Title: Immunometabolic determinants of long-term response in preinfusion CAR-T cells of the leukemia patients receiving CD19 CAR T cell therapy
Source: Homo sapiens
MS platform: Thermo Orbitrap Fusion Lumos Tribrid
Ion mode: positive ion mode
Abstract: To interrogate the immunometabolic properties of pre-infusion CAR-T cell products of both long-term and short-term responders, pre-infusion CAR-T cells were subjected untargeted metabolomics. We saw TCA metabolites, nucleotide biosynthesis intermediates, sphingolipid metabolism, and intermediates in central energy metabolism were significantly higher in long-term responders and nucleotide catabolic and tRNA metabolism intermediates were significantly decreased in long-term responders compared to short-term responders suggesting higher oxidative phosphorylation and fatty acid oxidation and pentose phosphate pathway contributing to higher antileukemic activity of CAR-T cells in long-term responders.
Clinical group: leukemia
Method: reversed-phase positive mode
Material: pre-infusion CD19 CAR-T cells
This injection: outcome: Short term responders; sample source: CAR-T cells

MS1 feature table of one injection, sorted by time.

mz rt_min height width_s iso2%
138.1025 9.71 6.8e5 4 -
167.0553 9.71 3.5e5 3 -
429.0888 9.71 3.0e5 4 -
224.0633 9.71 2.4e5 3 -
549.4164 9.72 1.1e6 5 -
130.1589 9.72 9.5e5 4 -
1080.7975 9.72 3.2e5 3 -
540.9031 9.72 2.4e5 4 -
180.1245 9.72 2.3e5 9 -
326.3055 9.72 1.8e5 8 -
166.1338 9.72 1.7e5 23 -
184.9856 9.73 9.1e5 31 -
242.2479 9.73 5.6e5 4 -
114.0912 9.73 4.5e5 60 -
451.3630 9.73 2.4e5 3 -
319.2998 9.74 1.2e6 3 -
376.3187 9.74 1.1e6 3 -
217.1196 9.74 5.4e5 3 -
392.3137 9.74 3.4e5 4 -
407.3369 9.74 3.1e5 3 -
169.1083 9.74 2.9e5 4 -
425.3669 9.74 2.3e5 3 -
228.1960 9.75 8.1e5 6 -
178.2856 9.75 5.5e5 3 -
363.3105 9.75 3.1e5 4 -
674.4630 9.78 2.9e5 3 -
319.2843 9.78 2.0e5 3 -
548.3012 9.79 3.9e5 5 -
509.3658 9.79 1.8e5 31 -
531.2744 9.80 1.3e6 3 -
113.1072 9.80 6.0e5 64 -
181.1449 9.80 2.1e5 23 -
124.0523 9.81 4.8e5 7 -
1295.5851 9.81 2.6e5 2 -
695.3588 9.82 1.1e6 4 -
972.4805 9.82 1.1e6 3 -
581.2429 9.82 9.6e5 3 -
130.1589 9.82 9.2e5 7 -
178.2836 9.82 8.1e5 2 -
1291.1298 9.82 8.1e5 2 -
269.0995 9.82 5.2e5 4 -
974.9587 9.82 2.7e5 3 -
202.0888 9.82 2.2e5 7 -
1273.6036 9.82 2.1e5 3 -
122.9639 9.82 1.9e5 3 -
659.2875 9.83 1.4e6 3 -
680.3475 9.83 1.1e6 3 -
682.3627 9.83 7.4e5 4 -
1293.1092 9.83 2.1e5 2 -
425.4105 9.83 7.2e5 3 -
410.3743 9.83 6.0e5 3 -
576.4107 9.83 3.5e5 4 -
653.4418 9.83 2.9e5 6 -
670.4678 9.83 2.7e5 7 -
702.5370 9.83 2.4e5 5 -
374.3030 9.84 1.1e6 3 -
217.1196 9.84 6.8e5 2 -
307.2997 9.84 4.7e5 2 -
658.5102 9.84 4.2e5 7 -
114.1025 9.84 3.3e5 5 -
123.1168 9.84 1.8e5 7 -
427.3033 9.85 4.5e5 3 -
161.0821 9.86 9.9e5 3 -
123.0791 9.86 7.1e5 6 -
175.0978 9.86 6.8e5 3 -
167.0926 9.86 3.3e5 4 -
159.0664 9.86 1.8e5 8 -
153.1135 9.88 1.3e6 5 -
178.2857 9.88 8.7e5 4 -
137.0821 9.88 8.3e5 14 -
192.1244 9.88 7.0e5 6 -
167.1290 9.88 4.9e5 5 -
140.1181 9.88 4.4e5 4 -
142.0975 9.88 3.8e5 5 -
152.1182 9.88 3.7e5 5 -
129.0657 9.88 3.6e5 5 -
169.1083 9.88 3.4e5 4 -
139.0977 9.88 3.0e5 9 -
170.0923 9.88 2.9e5 5 -
179.1292 9.88 2.9e5 5 -
197.1033 9.88 2.8e5 4 -
115.0501 9.88 2.6e5 9 -
164.1182 9.88 2.5e5 4 -
193.1085 9.88 2.3e5 3 -
123.0916 9.88 2.0e5 5 -
144.0768 9.88 1.9e5 8 -
168.0767 9.88 1.9e5 4 -
183.1241 9.88 1.9e5 4 -
168.1130 9.88 1.8e5 11 -
142.0611 9.88 1.7e5 22 -
614.4839 9.90 5.6e5 6 -
300.2898 9.90 2.1e5 3 -
526.4316 9.91 1.2e6 5 -
570.4578 9.91 8.2e5 6 -
569.9238 9.91 3.0e5 4 -
130.1589 9.92 9.3e5 5 -
124.0523 9.92 4.6e5 9 -
623.3263 9.92 3.4e5 4 -
139.9878 9.93 1.0e6 7 -
113.0708 9.94 1.0e6 3 -
350.3266 9.94 7.6e5 5 -
464.3583 9.94 6.2e5 3 -
195.1229 9.94 5.0e5 8 -
377.3262 9.94 4.3e5 6 -
704.2121 9.94 4.0e5 24 -
925.2703 9.94 2.4e5 25 -
355.2827 9.94 2.2e5 6 -
333.3001 9.94 2.2e5 5 -
239.1491 9.94 2.2e5 5 -
167.1290 9.96 4.5e5 5 -
181.1449 9.96 1.9e5 4 -
242.2480 9.97 4.8e5 5 -
155.1291 9.97 3.8e5 3 -
169.1447 9.97 2.1e5 4 -
326.3057 9.97 1.7e5 4 -
313.2739 9.98 7.0e5 3 -
422.3480 9.98 5.8e5 3 -
405.3212 9.98 2.5e5 3 -
135.0791 9.99 2.9e5 7 -
160.0743 9.99 1.8e5 8 -
200.0931 10.00 5.0e5 3 -
139.0743 10.00 2.9e5 3 -
776.5153 10.00 2.7e5 4 -
214.1087 10.00 2.5e5 3 -
191.0928 10.00 2.2e5 3 -
218.1036 10.00 2.1e5 3 -
162.0900 10.00 1.7e5 17 -
113.0708 10.01 1.2e6 3 -
335.2946 10.01 5.3e5 6 -
433.3507 10.01 3.8e5 5 -
684.3503 10.01 1.7e5 3 -
700.3742 10.02 2.0e5 3 -
512.4679 10.03 1.3e6 2 -
130.1589 10.03 1.2e6 28 -
851.2518 10.03 9.6e5 9 49
702.2138 10.03 8.3e5 20 -
776.2325 10.03 7.7e5 15 -
520.5093 10.03 5.0e5 3 -
683.3471 10.03 4.6e5 3 -
374.3031 10.03 3.6e5 4 -
429.0889 10.03 3.1e5 8 -
664.4573 10.03 3.1e5 8 -
381.3366 10.03 2.4e5 7 -
705.2120 10.03 2.2e5 10 -
999.2894 10.03 1.8e5 25 -
120.0556 10.04 3.3e5 7 -
177.0772 10.04 2.5e5 11 -
154.1338 10.05 2.1e5 3 -
338.3419 10.07 9.7e5 7 -
251.0468 10.07 3.2e5 7 -
391.2035 10.07 2.4e5 3 -
854.2479 10.07 2.2e5 10 -
590.4268 10.07 2.2e5 4 -
850.2510 10.08 1.1e6 10 -
124.0523 10.08 4.8e5 18 -
608.4614 10.08 4.3e5 5 -
137.0820 10.10 8.3e5 4 -
200.0931 10.10 4.7e5 9 -
598.9450 10.10 1.7e5 5 -
879.7414 10.11 2.0e5 8 -
313.2740 10.12 5.3e5 4 -
178.2852 10.12 4.8e5 3 -
220.1193 10.12 2.1e5 6 -
136.0868 10.13 1.3e6 4 -
354.3368 10.13 1.1e6 4 -
179.0928 10.13 8.7e5 5 -
123.0792 10.13 8.2e5 7 -
165.0770 10.13 4.5e5 8 -
138.0661 10.13 4.4e5 8 -
181.1085 10.13 4.0e5 7 -
154.0975 10.13 4.0e5 8 -
166.0974 10.13 3.9e5 9 -
121.0634 10.13 3.0e5 18 -
156.0767 10.13 2.7e5 9 -
513.4706 10.13 2.5e5 6 -
632.6342 10.13 2.4e5 5 -
331.2844 10.13 2.3e5 3 -
169.1447 10.13 2.1e5 12 -
195.0877 10.13 1.8e5 12 -
149.0950 10.13 1.7e5 8 -
167.0927 10.13 4.5e5 8 -
183.0877 10.13 2.6e5 8 -
178.1088 10.15 8.9e5 4 -
128.1181 10.15 8.0e5 5 -
155.1291 10.15 4.0e5 5 -
139.0977 10.15 3.7e5 5 -
208.1193 10.15 1.7e5 12 -
202.1086 10.15 1.3e6 8 -
137.0821 10.15 1.3e6 5 -
161.0821 10.15 1.2e6 9 -
177.1135 10.15 1.0e6 4 -
150.1026 10.15 9.4e5 8 -
175.0978 10.15 9.3e5 9 -
176.0931 10.15 8.8e5 4 -
190.1088 10.15 8.7e5 8 -
167.1290 10.15 8.1e5 4 -
192.1244 10.15 8.0e5 4 -
148.0870 10.15 6.5e5 8 -
204.1242 10.15 6.4e5 6 -
134.0712 10.15 6.2e5 8 -
140.1181 10.15 5.8e5 4 -
152.1182 10.15 5.7e5 4 -
217.1196 10.15 5.6e5 4 -
109.0759 10.15 5.5e5 8 -
179.1292 10.15 5.0e5 4 -
189.1136 10.15 5.0e5 8 -
188.0931 10.15 4.9e5 8 -
206.1400 10.15 4.7e5 4 -
229.1197 10.15 4.4e5 7 -
164.1181 10.15 4.3e5 4 -
231.1354 10.15 4.2e5 4 -
152.0819 10.15 4.2e5 9 -
216.1243 10.15 4.2e5 8 -
385.3467 10.15 4.1e5 7 -
125.1072 10.15 4.0e5 4 -
194.1401 10.15 3.9e5 5 -
180.1245 10.15 3.8e5 4 -
162.1025 10.15 3.7e5 7 -
135.0664 10.15 3.6e5 8 -
243.1353 10.15 3.6e5 8 -
123.0917 10.15 3.6e5 6 -
126.0661 10.15 3.4e5 8 -
203.1038 10.15 3.2e5 7 -
191.1292 10.15 3.2e5 8 -
219.1354 10.15 3.1e5 4 -
173.0821 10.15 3.1e5 6 -
187.0978 10.15 3.1e5 8 -
215.1039 10.15 3.0e5 7 -
193.1084 10.15 2.9e5 13 -
209.1032 10.15 2.7e5 8 -
218.1400 10.15 2.7e5 7 -
108.0555 10.15 2.6e5 9 -
193.1448 10.15 2.6e5 2 -
206.1036 10.15 2.6e5 7 -
233.1512 10.15 2.6e5 5 -
181.1449 10.15 2.6e5 5 -
123.0665 10.15 2.5e5 8 -
160.0869 10.15 2.5e5 9 -
121.0760 10.15 2.4e5 7 -
164.0930 10.15 2.3e5 12 -
241.1196 10.15 2.3e5 12 -
201.1134 10.15 2.3e5 9 -
147.0666 10.15 2.1e5 17 -
174.0773 10.15 2.1e5 8 -
107.0603 10.15 2.1e5 9 -
245.1510 10.15 2.1e5 9 -
205.1198 10.15 2.1e5 8 -
220.1557 10.15 2.0e5 4 -
203.1290 10.15 2.0e5 3 -
164.0818 10.15 2.0e5 11 -
228.1244 10.15 1.7e5 8 -
603.5350 10.16 2.3e5 10 -
876.8001 10.17 9.6e5 4 23
512.4680 10.17 6.4e5 8 -
123.0803 10.17 3.5e5 9 -
848.7699 10.17 2.9e5 12 -
902.8156 10.17 2.7e5 17 -
900.8014 10.17 2.0e5 5 -
851.7892 10.17 2.0e5 3 -
575.5036 10.17 1.8e5 10 -
284.2404 10.18 2.8e5 6 -
628.5001 10.18 2.3e5 4 51
138.1025 10.19 8.5e5 3 -
790.5328 10.20 1.8e5 8 -
584.4736 10.21 3.6e5 7 -
815.7001 10.25 1.0e6 2 12
762.5947 10.25 9.0e5 2 -
790.6238 10.25 5.0e5 2 -
540.4474 10.25 4.5e5 7 -
691.5300 10.25 4.5e5 4 -
832.5844 10.25 3.4e5 2 -
367.2457 10.25 2.9e5 3 -
457.3503 10.25 2.7e5 2 -
353.2667 10.25 2.6e5 2 -
519.1391 10.25 1.9e5 8 -
313.2740 10.26 9.0e5 4 -
331.2844 10.26 3.3e5 3 -
128.1181 10.27 6.7e5 7 -
167.1290 10.27 5.2e5 7 -
140.1181 10.27 4.2e5 7 -
155.1291 10.27 3.0e5 7 -
114.1025 10.27 2.7e5 3 -
154.1339 10.27 2.1e5 3 -
161.0821 10.28 8.2e5 6 -
452.3948 10.28 5.7e5 6 -
496.4210 10.28 5.3e5 6 -
408.3686 10.28 4.4e5 5 -
282.2792 10.28 3.7e5 4 -
121.0634 10.28 2.5e5 4 -
716.5526 10.28 2.3e5 3 -
136.0868 10.29 1.2e6 13 -
636.4790 10.29 1.1e6 5 -
179.0928 10.29 7.3e5 6 -
123.0792 10.29 7.2e5 5 -
190.1088 10.29 6.1e5 7 -
175.0978 10.29 5.5e5 7 -
148.0870 10.29 4.3e5 6 -
165.0770 10.29 3.8e5 9 -
152.0819 10.29 3.4e5 5 -
181.1085 10.29 2.9e5 7 -
183.0877 10.29 2.7e5 6 -
142.0974 10.29 2.1e5 7 -
206.1035 10.29 1.9e5 5 -
364.3422 10.29 1.9e5 5 -
173.0821 10.29 1.9e5 6 -
214.1086 10.29 1.8e5 5 -
147.0665 10.29 1.7e5 4 -
376.3187 10.30 1.1e6 4 -
319.2997 10.30 8.2e5 3 -
212.2009 10.30 5.1e5 3 -
152.1183 10.30 3.2e5 7 -
355.3207 10.30 2.9e5 3 -
412.3900 10.30 2.7e5 3 -
192.0875 10.30 2.4e5 4 -
337.3104 10.30 2.3e5 4 -
513.4705 10.30 1.9e5 13 -
138.1025 10.32 8.2e5 4 -
180.1245 10.32 2.4e5 7 -
113.0708 10.34 1.3e6 5 -
124.0523 10.35 3.5e5 3 -
112.0868 10.36 1.1e6 4 -
325.2923 10.36 7.5e5 20 -
584.4735 10.36 3.6e5 3 -
365.3204 10.36 3.4e5 2 -
383.3310 10.36 2.7e5 3 -
364.3576 10.36 2.1e5 3 -
474.3128 10.36 1.7e5 3 -
540.4474 10.37 3.9e5 4 -
125.0901 10.38 7.1e5 3 -
212.2373 10.38 2.2e5 11 -
308.2950 10.38 1.8e5 3 -
208.1696 10.39 7.6e5 3 -
173.1324 10.39 6.8e5 3 -
191.1431 10.39 6.7e5 3 -
198.1853 10.39 6.2e5 3 -
163.1480 10.39 4.2e5 3 -
211.1692 10.39 3.0e5 3 -
193.1587 10.39 2.5e5 3 -
115.0501 10.39 2.1e5 3 -
175.1481 10.39 1.8e5 4 -
380.3526 10.40 2.9e5 4 -
129.0658 10.40 2.5e5 14 -
683.3477 10.41 8.1e5 3 -
512.4680 10.45 4.9e5 3 -
924.2700 10.45 3.4e5 2 -
851.2526 10.45 3.4e5 3 -
811.6027 10.45 3.0e5 2 -
1072.3082 10.45 2.7e5 2 -
928.4244 10.45 2.3e5 2 -
756.3959 10.45 2.0e5 2 -
943.7934 10.45 2.0e5 3 -
816.7042 10.45 1.9e5 3 -
804.5503 10.45 1.9e5 3 -
178.2838 10.46 5.3e5 3 -
200.0932 10.46 4.1e5 2 -
244.1909 10.47 1.2e6 4 -
244.2456 10.47 1.1e6 22 -
270.2612 10.47 2.9e5 20 -
181.1588 10.47 1.9e5 5 -
126.1025 10.48 9.8e5 6 -
138.1024 10.48 7.5e5 7 -
125.0902 10.49 1.2e6 6 -
112.0868 10.49 1.1e6 7 -
286.2561 10.49 8.7e5 27 -
137.0821 10.49 7.9e5 13 -
124.0523 10.49 3.9e5 4 -
124.0920 10.49 1.7e5 8 -
132.1382 10.51 1.2e6 2 -
632.6341 10.51 8.7e5 3 -
186.2217 10.51 7.8e5 8 -
354.3368 10.51 7.8e5 2 -
336.3263 10.51 7.8e5 2 -
452.3950 10.51 6.2e5 2 -
496.4210 10.51 6.1e5 2 -
438.3790 10.51 5.6e5 2 -
352.3212 10.51 5.1e5 2 -
482.4053 10.51 4.9e5 2 -
139.0865 10.51 4.8e5 94 -
200.2010 10.51 4.8e5 2 -
214.2529 10.51 4.4e5 3 -
408.3685 10.51 4.3e5 2 -
455.3346 10.51 3.4e5 3 -
142.1590 10.51 3.1e5 5 -
483.4057 10.51 2.6e5 4 -
178.1227 10.51 2.6e5 2 -
943.7926 10.51 2.6e5 5 -
218.2114 10.51 2.5e5 4 -
329.1574 10.51 2.4e5 2 -
667.9779 10.51 2.4e5 2 -
282.2792 10.51 2.1e5 2 -
200.2373 10.51 2.1e5 2 -
917.7757 10.51 2.0e5 5 -
326.2954 10.51 1.9e5 16 -
226.9517 10.51 1.9e5 5 -
318.1913 10.51 1.7e5 5 -
167.1178 10.51 1.7e5 6 -
665.5001 10.52 1.3e6 6 -
637.3056 10.54 1.1e6 3 -
850.7847 10.54 6.4e5 3 -
1226.8073 10.54 5.1e5 2 -
